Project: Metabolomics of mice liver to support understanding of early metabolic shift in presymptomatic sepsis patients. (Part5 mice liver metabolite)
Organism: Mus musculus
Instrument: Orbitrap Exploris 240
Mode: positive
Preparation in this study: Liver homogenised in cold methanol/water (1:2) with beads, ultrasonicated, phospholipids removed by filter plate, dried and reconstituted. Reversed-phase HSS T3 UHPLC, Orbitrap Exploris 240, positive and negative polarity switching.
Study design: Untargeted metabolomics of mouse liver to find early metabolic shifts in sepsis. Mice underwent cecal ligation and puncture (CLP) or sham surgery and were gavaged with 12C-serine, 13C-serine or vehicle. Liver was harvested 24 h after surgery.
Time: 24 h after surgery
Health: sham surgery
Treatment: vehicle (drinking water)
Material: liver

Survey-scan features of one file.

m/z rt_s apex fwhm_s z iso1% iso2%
87.077 527 2.5e5 9 - - -
119.959 527 2.0e5 27 - - -
133.086 527 1.7e5 78 - - -
313.274 527 1.5e5 62 - - -
451.276 528 1.0e6 5 1 31 -
782.572 528 7.8e5 3 - - -
581.232 528 4.5e5 4 - - -
474.354 528 4.1e5 4 - - -
603.214 528 3.0e5 4 - - -
427.327 528 2.8e5 3 - - -
116.986 528 2.7e5 79 - - -
793.594 528 2.4e5 25 - - -
269.211 528 2.3e5 7 - - -
177.993 528 2.2e5 7 - - -
193.122 528 1.9e5 9 - - -
447.347 528 1.8e5 77 - - -
548.452 528 1.8e5 10 - - -
283.175 528 1.7e5 18 - - -
90.091 528 1.6e5 70 - - -
251.186 528 1.3e5 43 - - -
127.956 528 1.3e5 26 - - -
879.551 529 9.5e5 3 - - -
863.588 529 8.5e5 3 1 58 -
203.086 529 7.3e5 5 - - -
93.628 529 6.6e5 3 - - -
316.321 529 6.4e5 3 - - -
868.656 529 5.2e5 3 1 46 -
412.336 529 5.1e5 4 - - -
93.853 529 5.0e5 3 - - -
657.427 529 4.9e5 3 - - -
613.170 529 4.9e5 3 - - -
457.358 529 4.8e5 3 - - -
413.320 529 4.8e5 3 - - -
91.849 529 4.2e5 3 - - -
107.588 529 3.9e5 3 - - -
513.245 529 3.8e5 3 - - -
635.152 529 3.2e5 3 - - -
497.272 529 2.6e5 3 - - -
185.154 529 2.0e5 6 - - -
271.238 529 1.9e5 3 - - -
130.963 529 1.8e5 59 - - -
172.153 529 1.8e5 22 - - -
116.071 529 1.6e5 27 - - -
169.086 529 1.5e5 72 - - -
153.091 529 1.4e5 36 - - -
564.359 529 1.3e5 5 - - -
299.258 529 1.2e5 13 - - -
503.290 529 4.4e5 5 - - -
179.064 529 2.6e5 9 - - -
281.247 529 1.7e5 30 - - -
186.149 529 1.4e5 49 - - -
778.597 530 7.1e5 2 - - -
267.172 530 6.2e5 3 - - -
349.259 530 5.8e5 5 - - -
792.591 530 4.7e5 96 - - -
196.170 530 1.8e5 68 - - -
227.164 530 1.3e5 12 - - -
425.363 530 1.3e5 44 - - -
366.285 530 8.9e5 4 - - -
387.214 530 7.0e5 3 - - -
758.570 530 2.7e5 12 - - -
248.258 531 5.2e5 3 - - -
310.201 531 3.2e5 3 - - -
239.070 531 2.9e5 3 - - -
351.099 531 2.7e5 3 - - -
328.215 531 1.4e5 3 - - -
183.078 531 1.3e5 48 - - -
131.961 531 1.0e5 9 - - -
344.186 532 2.5e5 3 - - -
227.201 532 1.8e5 21 - - -
267.195 532 1.0e5 5 - - -
93.070 532 9.4e4 3 - - -
227.127 532 9.2e4 10 - - -
265.216 532 4.8e5 4 - - -
195.102 532 4.8e5 3 - - -
223.096 532 4.6e5 3 - - -
332.293 532 2.8e5 7 - - -
553.408 532 1.9e5 14 - - -
177.091 532 1.8e5 4 - - -
164.042 532 1.7e5 3 - - -
269.248 533 5.2e5 5 - - -
311.314 533 2.6e5 12 - - -
322.952 533 1.1e5 14 - - -
282.279 533 9.0e4 5 - - -
97.065 533 8.8e4 5 - - -
309.119 534 2.5e5 3 - - -
194.116 534 1.9e5 12 - - -
199.180 534 1.8e5 24 - - -
84.081 534 1.2e5 13 - - -
445.276 534 1.9e5 3 - - -
251.128 534 1.4e5 3 - - -
413.266 534 1.4e5 8 - - -
83.060 534 1.4e5 18 - - -
215.093 534 1.1e5 11 - - -
213.185 534 1.0e5 12 - - -
190.077 534 9.9e4 7 - - -
326.146 534 9.7e4 4 - - -
189.112 534 9.5e4 5 - - -
158.096 534 8.1e4 9 - - -
282.883 534 7.6e4 3 - - -
383.204 535 7.9e5 4 1 23 -
281.173 535 4.3e5 3 - - -
378.249 535 2.6e5 3 - - -
186.120 535 2.1e5 3 - - -
111.044 535 1.8e5 8 - - -
267.925 535 1.4e5 12 - - -
374.326 535 1.4e5 3 - - -
359.243 535 1.3e5 3 - - -
313.957 535 1.2e5 38 - - -
115.075 535 1.1e5 5 - - -
179.107 535 8.8e4 3 - - -
223.064 536 9.0e5 3 - - -
87.079 536 6.9e5 3 - - -
129.055 536 6.4e5 3 - - -
167.055 536 5.8e5 3 - - -
371.101 536 5.6e5 3 - - -
298.082 536 4.4e5 3 - - -
203.128 536 4.0e5 5 - - -
299.062 536 3.0e5 3 - - -
143.070 536 2.9e5 3 - - -
149.045 536 2.6e5 3 - - -
299.079 536 2.5e5 3 - - -
411.094 536 2.2e5 3 - - -
115.039 536 1.6e5 20 - - -
388.254 536 1.2e5 12 - - -
535.335 536 8.8e4 5 - - -
249.206 536 8.5e4 7 - - -
102.128 536 1.3e5 14 - - -
189.978 536 8.4e4 6 - - -
330.210 537 2.0e5 6 - - -
250.178 537 1.3e5 10 - - -
357.147 537 1.0e5 4 - - -
366.865 537 1.0e5 8 - - -
378.813 537 1.0e5 10 - - -
207.174 538 1.7e5 11 - - -
102.091 538 1.4e5 13 - - -
239.163 538 1.3e5 10 - - -
120.102 538 9.4e4 9 - - -
294.920 538 5.2e5 3 - - -
181.050 538 4.9e5 4 - - -
359.291 538 3.0e5 4 - - -
310.201 538 1.7e5 3 - - -
460.780 538 9.6e4 10 - - -
165.091 538 8.4e4 8 - - -
233.211 539 4.7e5 3 - - -
317.115 539 4.1e5 3 - - -
685.437 539 1.4e5 12 - - -
226.141 539 1.3e5 12 - - -
123.055 539 1.2e5 10 - - -
100.112 539 1.2e5 10 - - -
280.105 539 1.0e5 10 - - -
427.267 539 1.0e5 7 - - -
332.331 540 2.9e5 4 - - -
683.294 540 1.6e5 12 - - -
217.068 540 1.3e5 12 - - -
188.128 540 8.6e4 8 - - -
277.237 540 3.7e5 3 - - -
217.143 540 3.3e5 9 - - -
698.263 540 2.3e5 12 - - -
269.211 540 1.6e5 7 - - -
278.888 540 1.3e5 14 - - -
127.956 540 1.1e5 12 - - -
444.808 540 1.1e5 4 - - -
176.972 540 1.0e5 11 - - -
128.107 540 9.5e4 8 - - -
399.235 541 6.5e5 4 1 20 -
359.243 541 3.3e5 4 - - -
252.997 541 1.3e5 9 - - -
394.280 541 1.2e5 3 - - -
115.075 541 1.1e5 3 - - -
293.209 542 2.5e5 4 - - -
98.096 542 1.0e5 4 - - -
285.242 542 8.7e5 5 - - -
309.204 542 1.6e5 12 - - -
415.211 542 9.5e4 7 - - -
275.222 543 7.6e5 4 - - -
275.258 543 6.8e5 3 - - -
355.215 543 3.2e5 3 - - -
415.247 543 2.2e5 6 - - -
183.174 543 2.2e5 6 - - -
399.179 543 1.6e5 3 - - -
253.143 543 1.3e5 3 - - -
292.285 544 6.8e5 3 - - -
659.482 544 2.3e5 12 - - -
141.102 544 2.1e5 79 - - -
432.280 544 1.4e5 14 - - -
397.237 544 7.6e5 6 - - -
392.281 544 6.1e5 5 - - -
357.245 544 4.1e5 5 - - -
163.112 544 2.0e5 7 - - -
835.686 544 1.9e5 6 - - -
719.491 545 7.2e5 3 1 50 -
406.297 545 3.0e5 5 - - -
375.255 545 2.7e5 5 - - -
123.092 545 1.2e5 17 - - -
410.292 545 1.2e5 3 - - -
835.451 546 5.4e5 3 - - -
308.900 546 2.7e5 37 - - -
411.253 546 2.2e5 5 - - -
131.961 546 1.4e5 7 - - -
117.091 546 1.3e5 18 - - -
835.742 546 3.2e5 5 - - -
288.922 546 2.0e5 19 - - -
116.107 546 1.6e5 78 - - -
321.167 547 5.9e5 4 - - -
297.082 547 3.2e5 5 - - -
363.320 548 3.8e5 3 - - -
450.825 548 1.6e5 22 - - -
747.457 548 1.4e5 4 - - -
421.323 549 3.3e5 3 - - -
251.070 549 1.7e5 22 - - -
223.118 549 1.2e5 3 - - -
382.837 549 2.2e5 24 - - -
683.294 549 1.7e5 8 - - -
247.227 550 8.0e5 7 - - -
886.353 550 5.8e5 7 - - -
423.242 550 5.2e5 4 - - -
467.205 550 3.4e5 3 - - -
789.035 550 2.6e5 4 - - -
445.224 550 2.3e5 3 - - -
269.210 550 1.3e5 5 - - -
319.284 551 8.7e5 4 - - -
459.179 551 7.3e5 4 - - -
675.653 551 4.2e5 7 - - -
837.384 551 2.7e5 3 - - -
783.925 551 2.4e5 6 - - -
790.813 551 1.8e5 4 - - -
790.646 551 1.8e5 5 - - -
616.463 551 1.7e5 3 - - -
309.204 551 1.5e5 7 - - -
572.437 551 1.4e5 4 - - -
145.967 551 1.3e5 5 - - -
553.408 551 1.3e5 7 - - -
787.759 551 5.4e5 11 - - -
834.568 551 4.4e5 9 - - -
788.369 551 3.4e5 5 - - -
326.378 551 3.3e5 3 - - -
887.664 551 3.0e5 5 - - -
676.604 551 2.3e5 7 - - -
528.411 551 2.2e5 6 - - -
387.274 551 2.1e5 3 - - -
123.080 551 1.3e5 5 - - -
237.221 551 1.1e5 3 - - -
308.280 552 5.4e5 8 - - -
749.454 552 3.0e5 8 - - -
711.980 552 2.9e5 12 - - -
945.310 552 2.7e5 8 - - -
440.358 552 2.7e5 6 - - -
484.385 552 2.2e5 8 - - -
789.482 552 2.1e5 10 - - -
422.311 552 2.1e5 3 - - -
213.185 552 2.0e5 3 - - -
332.161 552 1.3e5 5 - - -
682.290 553 5.5e5 9 - - -
352.306 553 5.0e5 8 - - -
335.279 553 4.8e5 8 - - -
789.204 553 4.3e5 16 - - -
784.093 553 3.8e5 7 - - -
749.400 553 3.7e5 7 - - -
396.332 553 3.7e5 8 - - -
749.505 553 3.7e5 3 - - -
255.232 553 3.6e5 12 - - -
887.541 553 2.9e5 5 - - -
743.034 553 2.5e5 8 - - -
194.115 553 1.7e5 8 - - -
226.141 553 1.7e5 7 - - -
746.773 553 8.6e5 10 1 53 -
746.826 553 7.1e5 9 - - -
945.442 553 6.0e5 7 - - -
675.559 553 5.0e5 9 - - -
830.036 553 4.8e5 5 - - -
747.719 553 4.6e5 10 - - -
749.294 553 4.3e5 5 - - -
712.130 553 2.9e5 11 - - -
713.131 553 2.6e5 7 - - -
256.263 553 2.0e5 79 - - -
709.235 554 9.3e5 5 1 23 -
709.385 554 9.1e5 9 1 50 -
746.405 554 7.5e5 14 - - -
709.135 554 5.8e5 10 - - -
834.626 554 5.4e5 4 1 80 -
886.293 554 4.7e5 7 - - -
784.036 554 4.5e5 7 - - -
790.923 554 3.4e5 3 - - -
886.600 554 2.0e5 7 - - -
709.185 555 9.7e5 10 - - -
834.333 555 7.5e5 12 1 46 -
886.229 555 7.2e5 5 - - -
709.436 555 7.2e5 5 - - -
834.451 555 6.5e5 10 - - -
789.370 555 5.6e5 5 - - -
709.085 555 5.1e5 5 2 74 -
886.166 555 4.9e5 8 - - -
415.210 555 3.5e5 5 - - -
835.746 555 3.4e5 7 - - -
749.137 555 3.3e5 5 - - -
746.929 555 3.3e5 7 - - -
675.749 555 3.0e5 5 - - -
705.734 555 2.7e5 10 - - -
749.561 555 2.5e5 8 - - -
834.215 555 1.0e6 6 - - -
787.815 555 1.0e6 8 3 73 -
788.205 555 8.4e5 10 - - -
789.148 555 8.2e5 4 - - -
747.823 555 5.3e5 10 - - -
742.613 555 5.2e5 6 - - -
945.377 555 5.2e5 9 - - -
747.877 555 4.5e5 6 1 51 -
746.878 555 4.3e5 8 - - -
835.686 555 4.2e5 6 - - -
675.605 555 4.1e5 8 - - -
886.104 555 4.1e5 6 - - -
109.101 555 3.8e5 5 - - -
742.770 555 3.6e5 9 - - -
306.264 555 3.4e5 4 - - -
749.348 555 3.4e5 8 - - -
709.035 555 3.3e5 8 - - -
742.929 555 3.2e5 7 - - -
793.592 555 2.9e5 5 - - -
710.532 555 2.5e5 5 - - -
705.831 555 2.3e5 12 - - -
708.385 555 2.0e5 6 - - -
792.199 555 1.9e5 6 - - -
887.853 555 1.9e5 5 - - -
834.393 556 1.0e6 7 1 36 -
363.311 556 6.6e5 4 - - -
788.260 556 5.7e5 5 1 77 -
886.416 556 5.5e5 10 - - -
886.478 556 5.3e5 7 1 57 -
579.404 556 5.2e5 3 - - -
318.244 556 5.2e5 4 - - -
789.314 556 4.6e5 12 - - -
834.511 556 4.5e5 13 1 76 -
310.238 556 4.5e5 3 - - -
945.511 556 4.4e5 5 1 91 -
835.862 556 4.4e5 4 - - -
95.085 556 4.3e5 5 - - -
787.704 556 4.3e5 14 - - -
791.034 556 4.0e5 5 - - -
323.200 556 3.6e5 4 - - -
746.299 556 3.6e5 8 - - -
201.185 556 3.4e5 3 - - -
503.206 556 3.4e5 3 - - -
385.293 556 3.4e5 3 - - -
301.218 556 3.2e5 4 - - -
745.769 556 3.2e5 5 - - -
748.769 556 2.9e5 6 - - -
637.469 556 2.4e5 22 2 84 -
81.070 556 2.3e5 18 - - -
713.027 556 2.1e5 6 - - -
710.633 556 2.1e5 12 - - -
758.570 556 2.0e5 27 - - -
834.156 557 8.7e5 10 - - -
709.485 557 5.5e5 10 1 49 45
886.540 557 5.2e5 11 - - -
784.149 557 4.2e5 7 - - -
834.039 557 3.9e5 10 - - -
788.315 557 3.5e5 14 - - -
710.186 557 3.3e5 9 - - -
742.878 557 2.9e5 12 - - -
830.272 557 2.3e5 6 - - -
268.227 557 9.2e5 4 - - -
191.179 557 8.4e5 5 - - -
834.098 557 6.0e5 10 - - -
835.569 557 4.4e5 7 - - -
675.510 557 3.7e5 10 - - -
233.190 557 3.3e5 4 - - -
746.352 558 5.6e5 9 - - -
373.306 559 6.5e5 3 - - -
747.615 559 3.5e5 11 - - -
790.920 559 2.7e5 4 - - -
279.231 559 1.0e5 4 - - -
429.319 560 5.9e5 4 - - -
531.258 561 5.1e5 4 - - -
214.217 561 1.6e5 3 - - -
241.216 561 1.2e5 4 - - -
387.274 561 5.3e5 8 - - -
793.594 562 2.6e5 50 - - -
542.324 562 1.8e5 3 - - -
790.979 562 1.6e5 4 - - -
366.865 562 1.0e5 11 - - -
247.227 563 4.6e5 5 - - -
355.285 563 1.4e5 4 - - -
298.877 563 1.1e5 3 - - -
100.112 563 1.3e5 3 - - -
390.358 564 3.3e5 11 - - -
395.276 564 1.4e5 3 - - -
740.610 564 1.3e5 5 - - -
263.889 564 1.1e5 5 - - -
616.459 564 1.0e5 7 - - -
402.339 564 2.1e5 10 - - -
253.216 564 2.0e5 11 - - -
388.278 564 1.7e5 7 - - -
443.241 564 1.6e5 5 - - -
282.279 564 1.5e5 7 - - -
98.096 564 1.0e5 5 - - -
175.090 564 9.7e4 5 - - -
405.285 565 7.6e5 5 1 21 24
271.190 565 4.4e5 3 - - -
473.345 565 2.3e5 3 - - -
